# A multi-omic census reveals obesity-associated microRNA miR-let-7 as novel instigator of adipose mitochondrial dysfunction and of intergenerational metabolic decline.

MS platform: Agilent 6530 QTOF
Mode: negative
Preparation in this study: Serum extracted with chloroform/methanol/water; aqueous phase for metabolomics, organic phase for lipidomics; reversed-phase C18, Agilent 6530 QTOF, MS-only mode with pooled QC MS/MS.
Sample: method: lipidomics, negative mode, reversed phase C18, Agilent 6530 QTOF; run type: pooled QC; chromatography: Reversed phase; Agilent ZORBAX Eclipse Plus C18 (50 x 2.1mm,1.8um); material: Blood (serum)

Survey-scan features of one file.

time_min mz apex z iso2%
12.73 179.063 1.4e3 - -
12.73 241.094 1.3e3 - -
12.73 483.138 1.2e3 - -
12.73 271.088 1.6e3 - -
12.73 1080.984 1.2e3 - -
12.73 394.981 1.1e3 - -
12.73 261.141 1.1e3 - -
12.73 384.178 1.1e3 - -
12.74 301.008 1.6e3 - -
12.74 102.937 1.5e3 - -
12.75 718.019 1.6e3 - -
12.75 531.016 1.5e3 - -
12.75 629.022 1.5e3 - -
12.75 538.028 1.5e3 - -
12.76 421.161 1.2e3 - -
12.76 897.001 1.1e3 - -
12.77 423.125 1.6e3 - -
12.77 997.009 1.3e3 - -
12.77 410.316 1.1e3 - -
12.78 505.002 2.3e3 - -
12.78 202.035 1.6e3 - -
12.78 799.031 1.4e3 - -
12.78 219.010 1.1e3 - -
12.78 212.099 1.1e3 - -
12.78 203.033 1.9e3 - -
12.78 217.125 1.9e3 - -
12.79 529.008 2.1e3 - -
12.80 693.015 1.6e3 - -
12.80 325.186 1.4e3 - -
12.80 551.284 1.2e3 - -
12.81 469.206 2.8e3 - -
12.81 159.080 2.4e3 - -
12.81 650.994 1.4e3 - -
12.81 594.982 1.1e3 - -
12.83 611.009 2.2e3 - -
12.83 375.181 1.7e3 - -
12.83 170.011 1.2e3 - -
12.83 793.016 1.2e3 - -
12.83 101.002 2.5e3 - -
12.83 174.005 1.4e3 - -
12.83 352.219 1.2e3 - -
12.83 644.973 1.1e3 - -
12.84 155.004 2.8e3 - -
12.84 363.248 1.2e3 - -
12.84 1035.241 1.1e3 - -
12.85 687.005 2.0e3 - -
12.85 523.003 1.7e3 - -
12.85 947.023 1.2e3 - -
12.85 284.269 1.1e3 - -
12.85 827.017 1.1e3 - -
12.85 1054.981 1.1e3 - -
12.86 859.009 1.3e3 - -
12.86 202.037 1.1e3 - -
12.87 692.999 1.9e3 - -
12.87 221.005 1.2e3 - -
12.87 624.977 1.1e3 - -
12.88 225.025 2.0e3 - -
12.88 605.004 1.7e3 - -
12.88 745.024 1.5e3 - -
12.88 203.106 1.3e3 - -
12.88 151.002 1.2e3 - -
12.88 274.965 1.1e3 - -
12.88 241.100 1.4e3 - -
12.88 181.072 1.3e3 - -
12.88 303.008 1.2e3 - -
12.88 200.976 1.1e3 - -
12.88 404.997 1.1e3 - -
12.89 283.034 3.0e3 - -
12.89 382.135 1.4e3 - -
12.89 1079.008 1.2e3 - -
12.89 997.015 1.1e3 - -
12.90 240.982 2.4e3 - -
12.90 551.220 2.2e3 - -
12.90 693.012 1.7e3 - -
12.90 415.309 1.2e3 - -
12.90 363.988 1.1e3 - -
12.91 195.086 1.3e3 - -
12.91 1031.014 1.2e3 - -
12.91 527.996 1.2e3 - -
12.92 308.006 1.7e3 - -
12.92 478.994 1.3e3 3 -
12.92 363.252 1.1e3 - -
12.92 691.997 1.1e3 - -
12.93 529.010 2.2e3 - -
12.93 233.034 1.2e3 - -
12.94 221.005 1.3e3 - -
12.94 182.991 1.1e3 - -
12.95 613.007 2.0e3 - -
12.95 217.127 1.7e3 - -
12.95 423.130 1.4e3 - -
12.95 958.974 1.1e3 - -
12.95 192.964 1.1e3 - -
12.96 1119.023 1.4e3 - -
12.96 403.119 1.1e3 - -
12.97 155.031 1.7e3 - -
12.97 325.188 1.2e3 - -
12.97 635.037 2.2e3 - -
12.97 777.016 1.6e3 - -
12.97 422.997 1.3e3 - -
12.97 627.213 1.2e3 - -
12.97 1030.999 1.1e3 - -
12.98 702.031 1.1e3 - -
13.00 447.021 2.9e3 - -
13.00 179.062 1.4e3 - -
13.00 991.003 1.1e3 - -
13.01 851.002 1.2e3 - -
13.01 977.008 1.2e3 - -
13.02 469.205 2.7e3 - -
13.02 233.030 1.3e3 - -
13.02 467.004 1.1e3 - -
13.02 1062.008 1.1e3 - -
13.02 401.132 1.1e3 - -
13.02 283.037 2.8e3 - -
13.02 528.985 2.5e3 - -
13.02 457.002 1.8e3 - -
13.02 609.998 1.2e3 - -
13.03 113.074 2.9e3 - -
13.03 611.002 2.3e3 - -
13.03 523.002 1.9e3 - -
13.03 325.185 1.5e3 - -
13.03 692.002 1.2e3 - -
13.03 958.989 1.2e3 - -
13.04 159.080 2.6e3 - -
13.04 489.300 1.1e3 - -
13.05 309.177 1.5e3 - -
13.05 620.029 1.3e3 - -
13.06 155.004 2.7e3 - -
13.06 221.001 1.5e3 - -
13.06 374.997 1.2e3 - -
13.07 225.999 2.3e3 - -
13.07 465.017 1.4e3 - -
13.07 527.997 1.2e3 - -
13.07 486.989 1.2e3 - -
13.07 289.029 1.1e3 - -
13.07 169.063 1.3e3 - -
13.07 1101.005 1.1e3 - -
13.07 456.029 1.1e3 - -
13.08 276.995 2.4e3 - -
13.08 449.024 1.4e3 - -
13.08 182.993 1.3e3 - -
13.08 241.096 1.3e3 - -
13.08 181.072 1.3e3 - -
13.08 421.157 1.2e3 - -
13.09 440.999 2.3e3 - -
13.10 358.998 2.2e3 - -
13.10 309.174 1.5e3 - -
13.10 1080.985 1.3e3 - -
13.10 363.139 1.1e3 - -
13.10 404.996 1.1e3 - -
13.11 179.063 1.3e3 - -
13.11 401.138 1.1e3 - -
13.11 171.099 1.1e3 - -
13.11 202.035 1.1e3 - -
13.11 1029.011 1.1e3 - -
13.12 695.017 1.9e3 - -
13.12 370.016 1.1e3 - -
13.12 487.307 1.8e3 - -
13.12 799.035 1.5e3 - -
13.12 299.149 1.2e3 - -
13.13 745.033 1.7e3 - -
13.13 142.119 1.3e3 - -
13.14 101.004 2.3e3 - -
13.14 604.996 1.7e3 - -
13.14 239.003 1.5e3 - -
13.14 423.124 1.2e3 - -
13.14 195.083 1.2e3 - -
13.15 531.019 1.4e3 - -
13.16 270.094 1.4e3 - -
13.16 303.005 1.2e3 - -
13.16 656.885 1.1e3 - -
13.16 1003.027 1.1e3 - -
13.17 642.996 1.7e3 - -
13.17 775.011 1.5e3 - -
13.17 531.009 1.4e3 - -
13.17 241.100 1.3e3 - -
13.17 512.354 1.2e3 - -
13.17 857.005 1.2e3 - -
13.17 198.042 1.1e3 - -
13.18 327.114 1.1e3 - -
13.18 367.024 1.1e3 - -
13.19 113.074 3.1e3 - -
13.19 611.007 2.3e3 - -
13.19 101.020 1.8e3 - -
13.19 423.132 1.2e3 - -
13.20 217.124 1.8e3 - -
13.20 394.981 1.3e3 - -
13.20 941.014 1.2e3 - -
13.22 253.219 2.2e3 - -
13.22 271.090 1.8e3 - -
13.22 309.178 1.6e3 - -
13.22 363.987 1.3e3 - -
13.22 374.998 1.2e3 - -
13.22 401.132 1.2e3 - -
13.22 827.024 1.1e3 - -
13.22 529.007 2.5e3 - -
13.22 286.187 1.1e3 - -
13.22 939.005 1.1e3 - -
13.24 469.205 3.1e3 - -
13.24 531.019 1.5e3 - -
13.24 337.234 1.4e3 - -
13.25 422.132 1.6e3 - -
13.25 239.000 1.3e3 - -
13.25 359.189 1.2e3 - -
13.25 381.167 1.1e3 - -
13.25 594.989 1.1e3 - -
13.25 170.012 1.1e3 - -
13.26 663.041 1.8e3 - -
13.26 241.096 1.3e3 - -
13.26 285.036 1.2e3 - -
13.26 233.034 1.3e3 - -
13.26 568.997 1.3e3 - -
13.27 423.121 1.5e3 - -
13.27 856.997 1.4e3 - -
13.27 301.013 1.3e3 - -
13.27 383.016 1.2e3 - -
13.27 467.009 1.1e3 - -
13.28 225.027 2.1e3 - -
13.28 814.995 1.4e3 - -
13.28 202.032 1.2e3 - -
13.28 676.985 1.2e3 - -
13.28 985.005 1.1e3 - -
13.29 301.011 1.8e3 - -
13.29 139.010 1.6e3 - -
13.29 209.007 1.5e3 - -
13.29 1119.017 1.4e3 - -
13.29 309.174 1.4e3 - -
13.30 146.972 1.7e3 - -
13.30 219.007 1.4e3 - -
13.30 463.187 1.3e3 - -
13.30 375.003 1.1e3 - -
13.31 528.985 2.3e3 - -
13.31 636.015 2.0e3 - -
13.31 800.020 1.2e3 - -
13.31 581.395 1.4e3 - -
13.31 367.031 1.3e3 - -
13.31 284.272 1.1e3 - -
13.32 1119.026 1.4e3 - -
13.33 241.098 1.5e3 - -
13.33 139.009 1.5e3 - -
13.33 299.149 1.3e3 - -
13.33 198.046 1.3e3 - -
13.34 449.020 1.4e3 - -
13.35 363.987 1.2e3 - -
13.35 1094.980 1.1e3 - -
13.36 159.080 2.7e3 - -
13.36 857.007 1.5e3 - -
13.36 446.982 2.7e3 - -
13.36 217.127 1.5e3 - -
13.36 203.105 1.4e3 - -
13.37 422.994 1.4e3 - -
13.37 799.031 1.4e3 - -
13.37 155.081 1.2e3 - -
13.37 889.001 1.2e3 - -
13.37 498.025 1.1e3 - -
13.37 851.002 1.1e3 - -
13.38 465.023 1.2e3 - -
13.38 221.006 1.2e3 - -
13.38 274.963 1.1e3 - -
13.39 983.012 2.0e3 - -
13.39 584.950 1.1e3 - -
13.40 100.999 2.3e3 - -
13.41 341.115 1.4e3 - -
13.41 261.139 1.4e3 - -
13.41 706.980 1.2e3 - -
13.41 538.028 1.2e3 - -
13.42 687.009 1.9e3 - -
13.42 195.087 1.3e3 - -
13.42 294.182 1.2e3 - -
13.43 633.304 1.2e3 - -
13.43 171.102 1.1e3 - -
13.44 373.204 1.4e3 - -
13.44 410.316 1.4e3 - -
13.45 225.999 2.1e3 - -
13.45 203.035 2.0e3 - -
13.45 151.002 1.2e3 - -
13.45 337.234 1.2e3 - -
13.46 341.111 2.0e3 - -
13.46 896.996 1.2e3 - -
13.46 594.980 1.1e3 - -
13.46 401.133 1.1e3 - -
13.47 1101.014 1.2e3 - -
13.47 423.128 1.1e3 - -
13.48 289.023 1.3e3 - -
13.48 435.170 1.1e3 - -
13.49 800.023 1.2e3 - -
13.49 933.005 1.2e3 - -
13.49 363.138 1.1e3 - -
13.50 486.991 1.3e3 - -
13.50 1142.995 1.1e3 - -
13.50 693.006 2.3e3 - -
13.50 276.997 2.0e3 - -
13.50 155.030 1.8e3 - -
13.50 261.137 1.2e3 - -
13.51 212.104 1.4e3 - -
13.51 465.020 1.2e3 - -
13.51 958.981 1.2e3 - -
13.51 211.064 1.2e3 - -
13.52 693.015 1.9e3 - -
13.52 217.122 1.6e3 - -
13.52 325.186 1.4e3 - -
13.52 531.013 1.3e3 - -
13.52 423.122 1.3e3 - -
13.52 768.999 1.2e3 - -
13.52 227.204 1.2e3 - -
13.52 181.073 1.1e3 - -
13.53 739.016 1.1e3 - -
13.55 101.000 2.5e3 - -
13.55 101.020 1.8e3 - -
13.55 146.973 1.7e3 - -
13.55 370.011 1.2e3 - -
13.55 202.036 1.2e3 - -
13.55 285.035 1.1e3 - -
13.55 882.019 1.1e3 - -
13.55 687.007 1.7e3 - -
13.55 594.982 1.1e3 - -
13.56 301.009 1.5e3 - -
13.56 382.134 1.3e3 - -
13.56 142.119 1.2e3 - -
13.56 793.011 1.2e3 - -
13.56 1014.996 1.1e3 - -
13.57 169.064 1.4e3 - -
13.57 609.998 1.4e3 - -
13.57 978.997 1.2e3 - -
13.57 1061.006 1.1e3 - -
13.57 322.989 1.1e3 - -
13.58 365.031 2.7e3 - -
13.58 613.009 2.0e3 - -
13.58 1119.036 1.5e3 - -
13.58 1012.988 1.3e3 - -
13.58 527.996 1.3e3 - -
13.58 239.003 1.3e3 - -
13.58 676.985 1.2e3 - -
13.59 611.005 2.7e3 - -
13.59 209.007 1.7e3 - -
13.59 449.022 1.3e3 - -
13.59 303.004 1.2e3 - -
13.60 551.220 2.8e3 - -
13.60 373.204 1.3e3 - -
13.60 233.032 1.1e3 - -
13.60 383.015 1.1e3 - -
13.60 225.026 2.0e3 - -
13.60 776.614 1.2e3 - -
13.61 352.215 1.7e3 - -
13.61 745.027 1.6e3 - -
13.61 613.018 1.6e3 - -
13.62 308.002 2.4e3 - -
13.62 523.332 1.2e3 - -
13.63 353.211 1.5e3 - -
13.64 711.016 1.2e3 - -
13.64 174.005 1.2e3 - -
13.65 270.093 1.5e3 - -
13.65 629.023 1.4e3 - -
13.65 99.009 1.3e3 - -
13.65 102.936 1.2e3 - -
13.65 991.012 1.1e3 - -
13.66 241.095 1.5e3 - -
13.66 531.018 1.4e3 - -
13.66 356.971 1.4e3 - -
13.66 445.992 1.3e3 - -
13.66 702.030 1.3e3 - -
13.67 609.999 1.5e3 - -
13.67 289.020 1.4e3 - -
13.67 200.975 1.2e3 - -
13.68 613.011 1.9e3 - -
13.68 373.205 1.3e3 - -
13.69 769.005 1.6e3 - -
13.69 465.020 1.3e3 - -
13.69 192.963 1.1e3 - -
13.70 446.982 2.9e3 - -
13.70 422.135 1.5e3 - -
13.70 447.032 3.1e3 - -
13.70 384.178 1.3e3 - -
13.70 422.995 1.1e3 - -
13.70 1059.014 1.1e3 - -
13.71 101.001 2.4e3 - -
13.71 239.001 1.4e3 - -
13.72 217.120 1.6e3 - -
13.72 711.023 1.4e3 - -
13.72 356.968 1.4e3 - -
13.72 282.255 1.4e3 - -
13.72 146.973 1.3e3 - -
13.72 939.000 1.3e3 - -
13.72 373.201 1.2e3 - -
13.72 468.307 1.2e3 - -
13.73 881.032 1.6e3 - -
13.73 374.996 1.2e3 - -
13.73 594.986 1.1e3 - -
13.73 456.028 1.1e3 - -
13.74 551.219 2.9e3 - -
13.74 327.113 1.4e3 - -
13.74 361.125 1.1e3 - -
13.74 334.013 1.1e3 - -
13.75 531.023 1.3e3 - -
13.75 827.033 1.1e3 - -
13.75 367.030 1.1e3 - -
13.75 529.006 2.7e3 - -
13.75 301.010 1.4e3 - -
13.75 483.135 1.1e3 - -
13.75 560.995 1.1e3 - -
13.76 673.023 1.1e3 - -
